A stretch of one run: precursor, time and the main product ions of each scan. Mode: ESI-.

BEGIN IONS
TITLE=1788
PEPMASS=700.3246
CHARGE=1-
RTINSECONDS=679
641.5718 100
312.2921 39
642.5759 30
476.2778 11
313.2969 11
496.2797 5
516.2769 4
477.2819 3
END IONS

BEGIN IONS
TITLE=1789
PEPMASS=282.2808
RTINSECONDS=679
282.2818 100
281.2480 43
282.2710 39
END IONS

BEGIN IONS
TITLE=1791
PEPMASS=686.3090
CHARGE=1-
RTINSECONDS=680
641.5733 100
642.5745 35
134.8959 24
312.2928 20
516.2908 9
126.9009 8
641.5311 8
END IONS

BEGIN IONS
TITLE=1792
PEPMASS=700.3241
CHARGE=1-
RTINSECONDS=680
641.5746 100
312.2921 36
642.5782 28
313.2938 9
516.2870 6
305.0053 5
496.2859 5
476.2804 5
517.2833 3
477.2762 3
642.7017 3
END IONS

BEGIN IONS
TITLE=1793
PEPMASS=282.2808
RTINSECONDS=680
281.2476 100
282.2818 64
END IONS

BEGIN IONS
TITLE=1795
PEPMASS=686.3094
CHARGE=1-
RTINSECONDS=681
641.5742 100
642.5902 23
134.8951 21
312.2908 19
476.2709 15
END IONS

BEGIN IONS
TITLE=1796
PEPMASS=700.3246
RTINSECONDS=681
641.5732 100
642.5771 46
312.2918 43
313.2946 7
476.2784 7
516.2858 6
517.2950 5
264.9933 4
496.2738 4
313.2777 4
477.2785 4
284.9994 3
406.0303 3
END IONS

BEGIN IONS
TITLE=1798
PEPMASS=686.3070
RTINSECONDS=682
641.5732 100
312.2903 38
642.5792 37
END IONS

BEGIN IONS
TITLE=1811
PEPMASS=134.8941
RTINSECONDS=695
134.8952 100
END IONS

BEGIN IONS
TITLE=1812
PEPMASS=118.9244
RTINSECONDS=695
118.9244 100
100.9264 50
101.9249 29
END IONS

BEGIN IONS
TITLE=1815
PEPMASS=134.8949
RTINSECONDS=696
134.8948 100
END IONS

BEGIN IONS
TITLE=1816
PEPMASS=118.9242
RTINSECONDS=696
118.9239 100
100.9260 63
101.9240 31
END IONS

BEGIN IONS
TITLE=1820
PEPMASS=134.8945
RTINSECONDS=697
134.8947 100
100.9257 13
102.9302 7
END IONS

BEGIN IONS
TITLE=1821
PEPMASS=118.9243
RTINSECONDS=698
118.9246 100
100.9258 61
102.9296 16
END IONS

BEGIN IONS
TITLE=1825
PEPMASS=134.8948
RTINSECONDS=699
134.8941 100
END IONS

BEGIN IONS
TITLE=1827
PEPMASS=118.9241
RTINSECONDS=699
118.9244 100
100.9259 47
102.9286 16
101.9248 12
END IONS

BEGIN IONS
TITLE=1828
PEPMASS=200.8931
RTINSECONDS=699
200.8937 100
100.9678 96
END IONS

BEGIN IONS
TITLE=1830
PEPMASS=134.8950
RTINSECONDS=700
134.8944 100
100.9255 8
101.9250 6
END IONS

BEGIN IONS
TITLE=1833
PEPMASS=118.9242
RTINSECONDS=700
118.9246 100
100.9261 71
101.9244 11
END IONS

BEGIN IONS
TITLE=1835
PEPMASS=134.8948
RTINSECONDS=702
134.8949 100
100.9255 10
END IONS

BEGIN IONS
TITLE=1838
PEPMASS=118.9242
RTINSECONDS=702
118.9245 100
100.9260 65
101.9300 23
101.9240 21
END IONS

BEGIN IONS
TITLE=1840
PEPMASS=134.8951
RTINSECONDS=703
134.8945 100
END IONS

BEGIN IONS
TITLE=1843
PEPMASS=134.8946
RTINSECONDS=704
134.8954 100
100.9265 11
END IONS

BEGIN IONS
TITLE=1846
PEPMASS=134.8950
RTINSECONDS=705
134.8946 100
END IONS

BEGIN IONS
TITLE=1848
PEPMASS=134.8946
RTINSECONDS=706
134.8946 100
END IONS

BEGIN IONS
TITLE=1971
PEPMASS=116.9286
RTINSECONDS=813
116.9281 100
100.9262 28
END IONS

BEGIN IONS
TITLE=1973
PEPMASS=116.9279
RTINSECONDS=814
116.9296 100
100.9261 14
END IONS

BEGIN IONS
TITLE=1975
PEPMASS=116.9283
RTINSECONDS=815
116.9281 100
100.9265 37
END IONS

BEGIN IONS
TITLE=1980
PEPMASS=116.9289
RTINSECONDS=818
116.9282 100
100.9268 53
END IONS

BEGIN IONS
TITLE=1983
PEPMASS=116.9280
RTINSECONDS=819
116.9281 100
100.9257 73
END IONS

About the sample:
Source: Asparagopsis taxiformis
Mass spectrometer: Bruker timsTOF
Sample: time: Winter; extract: crude extract; material: gametophyte thalli; sampling year: 2022; site: Shikmona; temp: 21
Project: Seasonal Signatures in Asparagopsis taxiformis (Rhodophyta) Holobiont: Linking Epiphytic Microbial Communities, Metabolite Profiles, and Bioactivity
